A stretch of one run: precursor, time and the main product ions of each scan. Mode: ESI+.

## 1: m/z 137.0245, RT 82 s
mass RelativeIntensity
90.9797 0.08
97.9545 0.09
97.9933 0.76
98.9796 0.07
102.9534 0.08
106.9626 0.09
106.9983 0.76
107.9918 0.14
109.0722 0.07
110.9573 0.12
112.8692 0.07
115.0172 0.07
115.9648 0.06
115.9798 0.07
116.0037 1.00
117.0055 0.07
117.0260 0.08
121.9736 0.07
125.0072 0.23
128.0110 0.13
129.0121 0.08
133.9761 0.07
134.9794 0.12
135.0483 0.05

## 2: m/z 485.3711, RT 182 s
mass RelativeIntensity
187.1438 0.44
196.0225 0.34
260.8976 0.42
282.8991 0.34
304.1331 0.49
311.2590 0.36
317.9170 0.38
359.1185 0.34
365.8943 0.40
366.1190 0.37
369.3480 0.33
370.8735 0.34
390.3756 0.36
406.3769 0.38
406.9749 0.33
407.0352 0.49
411.1656 0.34
413.2670 0.41
417.0996 0.38
422.8018 0.31
431.3013 0.31
441.3251 0.43
464.5517 0.43
465.6506 0.41
466.3213 0.65
467.9125 0.32
470.2859 1.00
481.6823 0.34

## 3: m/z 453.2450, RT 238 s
mass RelativeIntensity
69.0737 0.80
226.9476 0.74
236.8433 0.78
247.0252 0.68
275.7707 0.69
293.0524 0.80
295.1516 0.65
305.9064 0.69
317.8465 0.82
335.0457 0.86
335.9133 0.69
339.2779 0.68
340.8415 0.75
349.8480 0.75
349.8740 0.69
351.9023 0.89
354.9632 0.74
356.8444 0.85
358.6703 1.00
359.2322 0.89
373.9146 0.98
377.9060 0.72
383.8558 0.75
403.9616 0.83
406.8374 0.78
424.2286 0.74
433.0339 0.83
451.2259 0.72

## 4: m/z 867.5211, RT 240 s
mass RelativeIntensity
250.1004 0.05
352.3430 0.05
437.1871 0.07
442.7843 0.06
444.3354 0.05
453.1660 1.00
454.1666 0.43
455.1711 0.14
456.1685 0.04
552.7592 0.08
563.4377 0.07
603.7447 0.05
609.7407 0.06
625.6494 0.06
646.7899 0.06
661.1690 0.05
697.8007 0.06
711.9946 0.05
787.8431 0.08
791.5179 0.05
793.7482 0.05
799.5121 0.07
810.6320 0.08
823.9012 0.05

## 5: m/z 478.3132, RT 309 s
mass RelativeIntensity
109.1018 0.60
218.9363 0.57
235.1256 0.59
241.0190 0.60
257.9813 0.59
264.9685 0.71
266.3018 0.59
270.8751 0.60
311.2533 0.51
327.8790 0.80
350.8661 0.63
356.8717 0.53
360.4187 0.57
365.3516 0.53
390.0156 0.51
390.3419 0.55
393.8575 0.59
396.3936 0.53
398.8862 0.61
400.0398 0.71
411.1956 0.65
414.1959 0.52
421.2375 0.55
428.8372 0.59
434.8382 1.00
441.3711 0.61
445.1384 0.56
475.0499 0.55

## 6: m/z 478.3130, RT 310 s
mass RelativeIntensity
155.1019 0.68
158.9653 0.69
171.0596 0.89
248.1908 0.94
260.2816 0.65
314.3297 0.66
319.8659 0.65
323.8653 0.73
337.1738 0.68
342.8773 0.77
343.9543 0.76
344.4012 0.92
354.8214 0.73
364.1843 0.76
367.8781 1.00
368.8904 0.65
373.2537 0.89
377.8901 0.97
381.1512 0.66
418.8712 0.71
419.1483 0.68
431.4044 0.68
434.8758 0.71
436.9785 0.74
440.4430 0.69
444.2440 0.79
454.1786 0.69
476.2867 0.73

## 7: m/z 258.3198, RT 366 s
mass RelativeIntensity
103.0695 0.21
110.0983 0.23
123.1128 0.20
148.9480 0.21
156.1058 0.20
163.1390 0.21
165.1664 0.37
169.9092 0.20
176.0372 0.20
179.9647 0.27
185.0358 0.21
186.9250 0.19
188.9825 0.28
189.1600 0.43
197.1042 0.26
197.9742 0.24
199.1017 0.19
200.9202 0.19
203.9332 0.30
208.1846 0.24
214.9135 0.24
216.9363 0.41
224.9239 0.26
233.0528 0.35
256.0890 0.23
256.1094 0.22
256.2665 0.40
256.2965 1.00

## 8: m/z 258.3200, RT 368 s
mass RelativeIntensity
85.0215 0.15
96.0774 0.17
97.0005 0.19
110.1047 0.15
122.0518 0.14
127.1483 0.15
138.9039 0.18
141.1295 0.16
151.1074 0.13
178.9814 0.14
188.9826 0.17
189.1614 0.46
197.9772 0.16
198.1369 0.17
200.8808 0.15
207.1780 0.17
208.2221 0.15
213.7615 0.14
215.0380 0.15
218.9316 0.13
227.1115 0.16
228.1174 0.16
232.9527 0.17
240.2681 0.17
253.1620 0.14
256.0940 0.17
256.1377 0.18
256.2980 1.00

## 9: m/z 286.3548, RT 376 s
mass RelativeIntensity
85.8862 0.54
126.0844 0.52
134.9445 0.49
140.9593 0.42
164.9772 0.42
173.2150 0.44
204.8851 0.45
205.9221 0.47
207.8890 0.43
211.0578 0.67
215.1372 0.53
220.9311 1.00
222.9030 0.48
224.9777 0.52
234.9864 0.43
240.2236 0.45
240.9283 0.46
241.0727 0.46
245.1631 0.42
247.0271 0.44
249.0019 0.65
249.8884 0.46
260.9160 0.42
261.0704 0.62
267.1613 0.52
267.9460 0.56
268.2914 0.44
284.2929 0.45

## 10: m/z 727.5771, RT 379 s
mass RelativeIntensity
163.0350 0.58
228.9511 0.50
331.1726 0.54
384.8271 0.54
390.8636 0.61
448.3258 0.57
479.2659 0.52
482.7888 0.52
507.7834 0.64
557.7734 0.57
565.7319 0.67
598.2413 0.73
599.2495 0.71
602.7725 0.55
606.7568 0.49
614.7156 0.50
616.6940 0.52
619.7645 0.66
624.4310 0.49
631.7438 0.52
642.2429 0.60
645.2376 0.56
647.0084 0.52
653.7545 0.58
655.7458 1.00
656.7401 0.51
664.7831 0.61
680.9639 0.54

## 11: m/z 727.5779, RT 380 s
mass RelativeIntensity
158.9587 0.77
177.1087 0.68
223.2349 0.86
226.9377 0.62
227.1237 0.64
303.1479 0.85
313.1720 0.68
454.1394 0.68
475.7603 0.62
478.8173 0.67
527.2849 0.76
543.2313 1.00
556.9982 0.77
570.7423 0.62
574.9393 0.85
577.2515 0.65
599.8197 0.67
601.7224 0.65
613.7866 0.83
626.6912 0.74
628.2518 0.65
635.2858 0.74
651.9186 0.64
660.9449 0.71
663.7213 0.67
668.8745 0.71
681.7433 0.77
700.1752 0.67

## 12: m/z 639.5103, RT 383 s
mass RelativeIntensity
220.9334 0.69
226.9518 0.73
305.0851 0.80
347.8218 0.64
361.2419 0.70
367.9002 0.77
375.1511 0.63
375.8685 0.59
383.1543 0.72
417.8162 0.63
495.2854 1.00
508.2865 0.83
515.3561 0.73
540.0865 0.69
548.8365 0.72
550.5631 0.63
553.2985 0.80
564.7484 0.70
567.0637 0.70
573.9191 0.64
582.3997 0.63
586.7597 0.66
590.8215 0.63
591.8670 0.69
605.9196 0.83
607.3755 0.66
613.3369 0.69
619.4383 0.83

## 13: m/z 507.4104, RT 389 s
mass RelativeIntensity
107.9622 0.61
133.9848 0.77
186.9991 0.54
215.0853 1.00
219.1413 0.59
237.9254 0.56
251.0988 0.51
266.9474 0.62
322.8281 0.57
324.3304 0.60
366.0625 0.57
394.8666 0.63
395.1336 0.51
398.8894 0.59
421.2246 0.52
422.8602 0.48
426.8315 0.49
435.1826 0.65
443.1494 0.60
458.0296 0.48
471.9223 0.50
474.7414 0.59
478.8229 0.51
478.9705 0.59
484.7773 0.51
493.7851 0.48
504.3410 0.72
505.0251 0.59

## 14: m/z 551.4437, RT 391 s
mass RelativeIntensity
147.0790 0.63
170.0915 0.54
202.0791 0.47
226.9521 0.95
232.9229 0.47
253.1435 0.55
259.1098 0.66
287.1465 0.51
288.9267 0.66
301.1312 0.61
357.8414 0.45
358.0561 0.51
408.9094 0.49
415.8737 0.59
421.2408 0.52
425.2117 1.00
436.8199 0.47
455.8042 0.79
466.2576 0.55
466.4854 0.49
468.8399 0.49
474.5417 0.61
492.7814 0.47
498.2266 0.48
499.3557 0.56
518.8594 0.53
525.8141 0.48
549.0090 0.64

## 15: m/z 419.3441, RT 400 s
mass RelativeIntensity
94.9958 0.51
149.0179 0.48
158.9664 0.45
250.1468 0.55
286.8965 0.48
297.2850 0.47
301.1377 0.62
305.7595 0.47
306.1320 0.47
311.2587 0.78
319.1636 1.00
320.1596 0.51
321.8968 0.49
329.2592 0.78
333.9748 0.49
342.8799 0.61
350.8878 0.79
351.9017 0.52
354.8951 0.47
360.8556 0.55
377.8308 0.62
384.6942 0.64
386.9462 0.75
389.2911 0.51
390.3914 0.52
392.8533 0.47
417.3356 0.47
419.3387 0.51

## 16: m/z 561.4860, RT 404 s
mass RelativeIntensity
135.0537 0.39
158.9637 0.56
166.0888 0.38
220.9273 0.41
226.9511 0.42
275.1852 0.38
288.9209 1.00
288.9568 0.38
293.1880 0.37
305.2378 0.35
308.8265 0.35
316.1413 0.36
325.1584 0.42
354.9019 0.42
356.9063 0.41
383.8438 0.38
416.8277 0.58
417.8361 0.42
424.9044 0.50
437.1523 0.39
445.8765 0.48
449.4254 0.37
461.2550 0.36
481.1023 0.40
482.4041 0.46
498.2838 0.54
513.8701 0.43
528.4922 0.37

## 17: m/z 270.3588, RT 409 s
mass RelativeIntensity
64.0236 0.38
111.1156 0.41
127.1459 0.42
129.0630 0.42
140.9143 0.42
150.1309 0.39
156.0186 0.49
167.9069 0.40
206.9228 0.33
207.0001 0.37
210.9362 0.41
211.0992 0.41
212.9501 0.36
213.1447 0.53
228.9657 0.35
229.2195 1.00
235.1296 0.38
251.2020 0.33
254.9160 0.34
261.2696 0.46
268.2031 0.33
268.2618 0.46

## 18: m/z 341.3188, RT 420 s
mass RelativeIntensity
168.9923 0.56
186.9417 0.62
210.0732 1.00
220.9420 0.70
227.1087 0.73
227.9734 0.75
231.0702 0.75
234.8921 0.83
255.9664 0.62
263.1242 0.61
271.0144 0.64
273.1846 0.72
276.9280 0.62
279.1882 0.59
280.8969 0.58
281.0704 0.66
281.1906 0.69
286.2867 0.59
287.8957 0.86
291.0889 0.77
296.8871 0.78
299.1721 0.80
303.9489 0.83
312.2322 0.72
329.3604 0.70
335.0779 0.77
338.8815 0.66
339.1826 0.61

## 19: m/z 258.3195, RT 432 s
mass RelativeIntensity
100.0727 0.47
111.0758 0.50
134.0903 0.53
149.1302 0.47
177.1269 0.54
189.1715 0.46
190.1664 0.85
192.9487 0.64
196.9450 0.74
198.9248 0.47
198.9612 0.76
199.1410 0.51
204.9805 0.55
205.1230 0.59
206.0049 0.88
207.1749 0.72
208.1701 0.55
214.9182 0.77
220.1140 0.55
224.9030 0.53
225.1836 0.54
225.9340 0.76
225.9669 0.62
235.0992 0.58
236.9444 0.47
237.1024 0.53
256.0878 1.00
256.3015 0.51

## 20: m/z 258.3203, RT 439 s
mass RelativeIntensity
82.9818 0.60
109.1022 0.68
119.9388 0.57
134.9425 0.68
140.9150 0.44
158.0213 0.72
164.9232 0.57
186.9221 0.56
188.9832 0.65
189.0589 0.51
189.1560 1.00
203.9955 0.46
207.1710 0.54
211.0199 0.57
213.7698 0.61
215.0405 0.49
215.1369 0.71
216.9339 0.45
220.9562 0.63
223.1302 0.52
224.9356 0.57
233.0586 0.51
236.9796 0.46
237.0317 0.51
250.9590 0.45
256.0895 0.48
256.2584 0.96
256.3128 0.60

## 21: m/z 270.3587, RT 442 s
mass RelativeIntensity
44.9814 0.70
111.1158 0.66
125.0563 0.63
127.0967 0.49
137.0942 0.56
140.9571 0.64
155.1054 0.52
156.9664 0.47
158.9589 0.62
181.0774 0.56
182.1047 0.51
184.0248 0.63
186.9252 0.64
195.9298 0.66
200.8527 0.55
205.1148 0.56
210.9482 0.56
213.0870 0.51
218.0138 1.00
218.9259 0.60
223.2170 0.55
224.0146 0.62
233.0531 0.64
235.0110 0.53
237.0966 0.84
244.8642 0.55
246.0242 0.56
250.9375 0.63

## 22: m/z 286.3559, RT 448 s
mass RelativeIntensity
115.0717 0.16
120.0829 0.13
123.1183 0.22
135.0763 0.18
135.8987 0.16
144.1030 0.16
170.0779 0.14
174.1068 0.16
186.0851 0.18
187.1482 0.17
188.9168 0.14
194.1283 0.18
195.1725 0.16
220.9296 0.15
222.1978 0.17
239.1449 0.13
240.8779 0.13
244.9480 0.18
245.9356 0.13
255.8927 0.15
258.8335 0.14
262.9228 0.15
268.2982 0.23
270.9189 0.15
272.9703 0.16
283.8129 0.14
284.2905 0.32
284.3286 1.00

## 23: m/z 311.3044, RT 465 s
mass RelativeIntensity
107.9597 0.44
112.0702 0.46
112.1092 0.46
133.0642 0.55
145.0650 0.45
147.1702 0.38
149.1277 0.38
175.9499 0.45
176.1532 0.40
209.1447 0.45
215.0289 0.44
216.9156 0.58
228.1411 0.43
230.9970 0.48
232.9402 0.37
238.9632 0.53
258.0621 0.47
270.1656 0.45
271.1644 0.37
272.2931 0.45
279.1043 0.41
284.9673 0.40
287.9419 0.51
295.1945 0.46
296.2899 0.52
309.1273 1.00
309.2385 0.43
309.2735 0.41

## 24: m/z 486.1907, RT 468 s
mass RelativeIntensity
107.9683 0.53
158.9214 0.56
216.9200 0.65
222.9437 0.57
225.9285 0.55
226.9508 1.00
236.1049 0.75
280.8838 0.60
288.1219 0.68
288.9233 0.55
290.2068 0.57
303.3040 0.59
310.0101 0.55
354.9216 0.77
370.8800 0.67
374.8040 0.59
394.8207 0.65
402.8981 0.59
412.8469 0.68
414.8634 0.55
418.8867 0.64
421.4470 0.64
424.4452 0.56
424.8307 0.56
427.8144 0.61
438.8730 0.63
447.8964 0.57
480.8668 0.55

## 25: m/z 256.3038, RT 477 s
mass RelativeIntensity
62.9327 0.60
111.0781 0.53
116.8637 0.60
125.0930 0.61
133.0622 0.61
144.0650 0.62
158.8535 0.57
169.1177 0.69
173.0947 0.55
174.9985 0.74
182.9356 0.56
188.9828 0.55
195.1505 0.57
195.9062 0.61
196.9537 0.56
197.0486 0.57
207.1868 0.58
208.1792 0.55
211.9992 0.69
213.9205 1.00
216.9274 0.58
224.1965 0.61
229.9128 0.56
230.9522 0.91
232.9286 0.58
233.0228 0.73
242.8160 0.58
250.9407 0.61

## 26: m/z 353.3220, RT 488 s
mass RelativeIntensity
129.1109 0.44
151.1183 0.60
163.1089 0.56
193.1263 0.52
194.1233 0.53
214.9101 0.49
220.9361 0.56
240.0854 0.47
258.2806 0.53
267.1652 1.00
270.9229 0.47
282.9091 0.56
285.6980 0.50
288.9176 0.79
299.2246 0.61
308.7254 0.46
312.1341 0.46
313.2924 0.70
313.3449 0.49
313.8807 0.47
317.2361 0.46
331.3068 0.98
332.9466 0.49
333.2118 0.54
338.3420 0.50
350.2910 0.46
351.2118 0.49
351.2829 0.86

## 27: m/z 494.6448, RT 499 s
mass RelativeIntensity
158.9590 0.14
177.1034 0.15
202.9683 0.16
212.0888 0.17
220.9312 0.33
226.9494 0.43
226.9917 0.23
242.2798 0.16
258.9045 0.15
276.9247 0.16
278.9888 0.17
288.9213 1.00
315.9078 0.15
332.8773 0.20
352.6789 0.16
357.1448 0.18
358.9838 0.18
359.1337 0.15
360.7386 0.18
399.1671 0.17
402.8584 0.17
413.3524 0.15
418.8842 0.17
432.8681 0.17
471.3294 0.15
471.8049 0.17
492.2966 0.15
492.3805 0.15

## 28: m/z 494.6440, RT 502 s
mass RelativeIntensity
177.1142 0.35
219.0676 0.42
220.9303 0.30
226.9492 0.86
242.2832 0.27
263.1238 0.30
270.3140 0.30
288.9206 1.00
289.9189 0.35
292.9533 0.29
301.1727 0.29
343.1530 0.29
360.8978 0.32
362.9266 0.35
382.3055 0.29
389.9518 0.42
402.8425 0.29
412.7462 0.32
424.8987 0.33
431.7968 0.28
433.0136 0.34
433.8010 0.32
436.7826 0.30
445.2049 0.27
453.0040 0.32
475.8044 0.32
481.1378 0.37
492.2603 0.27

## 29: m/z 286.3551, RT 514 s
mass RelativeIntensity
55.9517 0.16
88.0729 0.15
111.9334 0.18
112.1419 0.18
137.0940 0.14
158.1116 0.16
184.0300 0.16
198.9416 0.13
201.1487 0.17
201.8862 0.14
205.8592 0.13
212.9357 0.17
215.0379 0.14
220.9331 1.00
237.1454 0.22
243.1290 0.15
243.8651 0.17
263.9113 0.16
268.3025 0.13
280.1298 0.15
284.2906 0.24
284.3363 0.22

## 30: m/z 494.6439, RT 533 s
mass RelativeIntensity
90.9771 0.14
127.1464 0.15
218.9176 0.14
220.9274 0.15
226.9505 0.26
242.2927 0.21
258.7993 0.14
288.9215 1.00
291.1269 0.13
312.8733 0.15
314.8374 0.14
315.1306 0.15
317.0982 0.18
325.8665 0.15
329.9429 0.14
356.9100 0.16
365.8913 0.16
381.2918 0.18
397.7989 0.16
406.1935 0.13
424.8965 0.23
430.9041 0.18
475.1711 0.15
480.7960 0.15
487.7752 0.15
488.7560 0.18
489.0729 0.14
492.7906 0.15

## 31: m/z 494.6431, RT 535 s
mass RelativeIntensity
90.9734 0.15
94.0633 0.14
133.0098 0.15
152.9419 0.13
155.1306 0.13
171.0222 0.12
200.9548 0.12
225.9649 0.15
226.9479 0.53
242.2853 0.14
260.2680 0.14
270.3070 0.15
271.3265 0.14
288.9198 1.00
289.9259 0.13
294.9368 0.23
311.1683 0.13
329.1698 0.13
338.9190 0.15
356.8959 0.13
357.1532 0.23
362.9286 0.23
363.1705 0.18
405.1393 0.17
427.7700 0.14
428.8822 0.14
448.8245 0.21
469.8194 0.13

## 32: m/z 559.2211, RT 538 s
mass RelativeIntensity
140.0631 0.33
192.9355 0.22
220.9361 0.27
226.9465 0.28
232.9351 0.25
288.9192 1.00
294.9291 0.34
297.2444 0.25
313.2782 0.35
356.9027 0.25
376.8919 0.26
395.8184 0.27
419.9918 0.23
421.6945 0.26
424.8947 0.44
431.8175 0.26
449.4323 0.89
462.8172 0.26
475.3357 0.23
494.9490 0.23
496.7440 0.25
512.8381 0.26
516.7897 0.27
525.8196 0.24
539.4116 0.25
548.8833 0.27
556.3416 0.39
557.5159 0.31

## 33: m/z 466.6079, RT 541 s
mass RelativeIntensity
135.1160 0.88
289.0113 1.00
301.2090 0.72
396.8643 0.90

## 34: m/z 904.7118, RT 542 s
mass RelativeIntensity
158.9619 0.38
226.9471 0.65
288.3557 0.45
362.9161 0.56
449.4346 0.38
460.2010 0.39
464.1420 0.35
550.2700 0.35
570.7916 0.35
571.3766 0.38
575.2635 1.00
591.2466 0.69
625.2755 0.43
634.9072 0.37
635.2827 0.35
663.3004 0.36
703.8901 0.35
770.8729 0.48
799.8372 0.43
803.8050 0.38
804.2227 0.38
827.6349 0.42
832.2394 0.41
838.8441 0.40
849.2936 0.40
859.8076 0.42
861.3491 0.37
902.5554 0.59

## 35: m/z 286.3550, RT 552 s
mass RelativeIntensity
58.0574 0.03
97.1069 0.03
99.1179 0.02
112.0183 0.03
113.0382 0.02
113.1313 0.03
154.8757 0.02
156.9834 0.03
159.0953 0.02
171.9636 0.02
216.9202 0.02
217.1112 0.03
220.9309 0.05
221.9383 0.03
227.1968 0.02
240.9197 0.03
244.8935 0.02
247.0944 0.03
247.1726 0.03
263.8872 0.03
265.1894 0.03
266.7435 0.02
267.1565 0.02
269.3008 0.02
284.1200 0.02
284.2936 1.00

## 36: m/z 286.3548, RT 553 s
mass RelativeIntensity
90.9735 0.04
93.1103 0.04
107.0873 0.04
114.9549 0.03
129.9290 0.04
143.1044 0.03
153.0209 0.04
157.0880 0.03
158.1650 0.03
170.1048 0.04
180.0378 0.04
183.0710 0.03
184.9881 0.04
189.0164 0.03
216.9258 0.03
220.9289 0.17
221.9288 0.03
222.0745 0.04
232.7777 0.03
239.1678 0.03
243.1241 0.03
243.9690 0.04
244.9991 0.04
246.1407 0.05
248.2406 0.04
254.2919 0.03
268.3013 0.06
284.2923 1.00

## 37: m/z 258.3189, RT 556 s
mass RelativeIntensity
55.9089 0.39
97.0970 0.39
130.9315 0.37
131.0021 0.37
133.0650 0.33
136.0504 0.38
141.0569 0.57
189.1610 0.46
191.0440 0.39
196.1424 0.46
197.0243 0.40
201.8590 0.41
208.1398 0.51
211.1590 0.25
215.0332 0.36
229.1116 0.50
236.1362 0.43
237.0731 0.48
239.1924 0.37
240.2731 0.42
254.8063 0.36
256.0882 0.26
256.1743 0.36
256.2669 1.00
256.2986 0.90
258.3196 0.49

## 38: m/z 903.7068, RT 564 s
mass RelativeIntensity
226.9507 1.00
294.9370 0.61
362.9259 0.54
424.9021 0.67
430.9148 0.50
460.2241 0.47
516.2474 0.55
520.2462 0.59
521.2486 0.48
548.2838 0.62
566.8843 0.70
575.2551 0.69
576.2690 0.47
588.1644 0.51
591.2691 0.59
592.2706 0.57
606.2755 0.49
607.2503 0.70
624.2542 0.67
625.2719 0.63
634.8790 0.70
661.2994 0.75
662.3011 0.55
702.8671 0.62
770.8506 0.58
811.7585 0.59
825.5402 0.59
842.7282 0.55

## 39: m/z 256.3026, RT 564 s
mass RelativeIntensity
88.1069 0.64
156.8858 0.80
158.9293 0.70
167.1410 0.87
183.0654 0.67
187.9832 0.77
190.9173 0.69
209.0941 0.82
214.9192 0.70
218.2173 1.00
225.1638 0.59
238.2573 0.64

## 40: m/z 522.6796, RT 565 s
mass RelativeIntensity
162.9412 0.48
181.0428 1.00
184.8926 0.48
200.9517 0.49
227.9526 0.56
235.1243 0.49
243.2321 0.65
252.8743 0.61
313.2004 0.45
320.8660 0.50
322.8729 0.48
356.8442 0.57
385.8863 0.51
388.8400 0.46
389.8376 0.61
447.2017 0.43
456.8190 0.45
488.3287 0.48
490.3188 0.62
520.2612 0.43
520.4291 0.45
520.5790 0.74

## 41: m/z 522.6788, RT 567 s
mass RelativeIntensity
125.1300 0.77
162.9058 0.75
223.0094 0.66
270.2744 0.87
270.3010 0.75
270.3248 0.75
271.3239 0.85
301.0900 0.81
340.8195 0.83
365.8075 0.91
381.1351 0.94
385.8867 0.75
388.8443 0.66
404.1861 0.74
451.6961 1.00
504.7614 0.83
520.5870 0.64

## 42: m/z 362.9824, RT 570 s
mass RelativeIntensity
99.9856 0.08
100.1190 0.06
149.0186 0.12
150.0245 0.06
158.9609 0.25
177.1517 0.07
201.9467 0.06
224.9221 0.07
226.9509 1.00
247.1268 0.06
250.2611 0.07
252.8767 0.06
254.1903 0.07
277.1841 0.07
282.8696 0.06
296.8711 0.07
297.1386 0.08
301.1458 0.07
309.2580 0.06
312.2404 0.07
321.2414 0.06
338.8681 0.08
343.8879 0.07
360.2335 0.11
360.2863 0.07
361.1482 0.12
361.2005 0.06
361.2394 0.11

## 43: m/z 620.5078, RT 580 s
mass RelativeIntensity
158.9642 0.52
226.9473 1.00
228.9424 0.62
263.1204 0.45
264.1320 0.65
270.8804 0.61
283.1770 0.48
311.2943 0.50
320.2389 0.67
337.2278 0.46
349.9298 0.52
350.8986 0.51
359.8322 0.68
418.9521 0.48
424.3061 0.48
472.1946 0.67
472.8999 0.48
484.8660 0.73
570.8175 0.49
585.3865 0.49
609.4339 0.63
617.4175 0.88
617.9407 0.65
618.3193 0.50
618.4308 0.75
618.5098 0.67
618.5451 0.48
618.9318 0.77

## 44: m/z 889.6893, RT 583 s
mass RelativeIntensity
226.9490 0.23
347.1570 0.06
352.9627 0.06
362.9247 0.11
381.2896 0.06
398.8725 0.06
432.1765 0.07
467.5223 0.07
498.9056 0.08
505.1805 0.07
537.1984 0.08
551.2257 0.87
552.2262 0.32
553.2426 0.11
609.2890 0.06
610.2393 0.38
611.2457 1.00
612.2518 0.50
613.2508 0.10
661.8248 0.07
684.7083 0.06
704.0881 0.07
722.5180 0.08
730.4633 0.07
756.6827 0.06
886.5510 0.07
887.5602 0.08
887.6809 0.06

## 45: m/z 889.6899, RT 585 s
mass RelativeIntensity
133.0877 0.06
226.9492 0.17
294.9417 0.05
352.9037 0.06
378.8904 0.06
468.5298 0.05
487.7310 0.06
509.2159 0.06
538.2242 0.07
549.2264 0.05
551.2266 0.66
551.2934 0.09
552.2269 0.30
553.2226 0.08
567.2629 0.09
610.2399 0.35
611.2462 1.00
612.2483 0.50
613.2504 0.15
714.4954 0.06
753.9329 0.06
755.7430 0.06
780.8057 0.06
799.2506 0.06
813.6584 0.06
833.4271 0.06
837.7827 0.06
887.7159 0.07

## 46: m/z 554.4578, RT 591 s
mass RelativeIntensity
210.1107 0.31
226.9506 0.73
230.0215 0.33
231.1156 0.38
233.1322 0.32
282.2897 0.28
298.1745 0.31
362.9230 0.28
373.2139 0.29
424.2972 0.39
434.9576 0.30
441.3738 0.34
444.8723 0.26
457.3942 0.26
466.8674 0.27
487.7785 0.25
510.3026 0.29
515.4728 0.27
518.3147 0.32
518.8088 0.45
518.9856 0.25
531.1034 0.25
543.3744 0.36
543.8808 0.37
547.0233 0.27
551.8950 0.29
552.3859 1.00
552.6017 0.35

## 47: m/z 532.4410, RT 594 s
mass RelativeIntensity
128.9506 0.26
144.0057 0.26
149.0921 0.34
158.9619 0.35
199.1250 0.29
204.9331 0.29
210.1055 0.32
226.9503 1.00
227.9500 0.26
243.9035 0.27
254.1393 0.30
281.2381 0.33
354.1054 0.27
362.9156 0.30
382.8394 0.26
385.3281 0.30
395.7278 0.25
396.2308 0.35
415.2455 0.27
462.8478 0.24
503.0059 0.28
511.0463 0.37
514.7697 0.26
521.8615 0.24
529.3702 0.70
529.8306 0.24
529.8756 0.48
530.3863 0.89

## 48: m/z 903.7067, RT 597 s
mass RelativeIntensity
158.9644 0.22
216.9256 0.21
220.9270 0.18
226.9484 1.00
262.1790 0.18
362.9196 0.29
492.2506 0.32
498.9052 0.19
520.2429 0.31
521.2319 0.28
547.0809 0.21
547.2688 0.18
549.2594 0.26
566.8766 0.19
575.2654 0.65
576.2731 0.34
591.2675 0.46
592.2482 0.27
606.2745 0.20
607.2742 0.35
608.2725 0.26
625.2587 0.23
634.8658 0.25
661.3035 0.83
662.2921 0.29
662.3227 0.61
702.8483 0.21
886.5633 0.33

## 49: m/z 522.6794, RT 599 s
mass RelativeIntensity
139.1415 0.52
166.0817 0.51
167.0398 0.49
184.8868 0.44
185.8851 0.65
238.9154 0.57
243.1768 0.51
270.3139 1.00
305.9137 0.47
320.8599 0.56
325.1738 0.41
376.4136 0.51
382.1700 0.59
388.8517 0.92
433.2133 0.43
438.1239 0.42
455.2784 0.56
456.8367 0.50
456.8682 0.50
472.9138 0.71
485.0761 0.53
489.7913 0.47
510.9971 0.53
516.5463 0.43
519.4047 0.41
520.3078 0.65
520.5891 0.43

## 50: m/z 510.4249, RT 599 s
mass RelativeIntensity
135.0561 0.12
144.0703 0.07
158.9570 0.06
219.2065 0.07
226.9501 0.08
242.9564 0.06
265.9699 0.06
271.2709 0.06
280.7545 0.08
304.8945 0.07
318.7880 0.07
347.2585 0.07
375.8794 0.07
410.2799 0.08
419.3686 0.07
422.2472 0.06
441.3085 0.06
442.3000 0.06
442.9281 0.08
453.7762 0.12
474.2956 0.08
477.8611 0.09
490.9857 0.06
507.4937 0.09
507.7896 0.07
507.8524 0.07
508.4626 0.06
508.5818 1.00

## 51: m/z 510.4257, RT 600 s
mass RelativeIntensity
226.9508 0.08
270.3195 0.09
306.8960 0.05
308.8795 0.09
336.8050 0.06
374.8864 0.06
408.8021 0.06
426.8697 0.06
442.8602 0.06
453.2808 0.08
462.2664 0.06
471.8094 0.05
478.7366 0.09
493.2515 0.06
499.8645 0.11
507.3235 0.06
507.3568 0.14
507.8485 0.08
508.3671 0.05
508.4785 0.11
508.5807 1.00

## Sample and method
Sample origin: Cyanobacteria
MS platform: maXis
Preparation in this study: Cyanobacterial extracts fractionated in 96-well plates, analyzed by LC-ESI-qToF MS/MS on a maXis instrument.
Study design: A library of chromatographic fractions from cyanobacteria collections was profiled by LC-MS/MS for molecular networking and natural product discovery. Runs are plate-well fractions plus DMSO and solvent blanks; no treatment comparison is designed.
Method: LC-ESI-qToF MS/MS, maXis
Title: Cyanobacteria
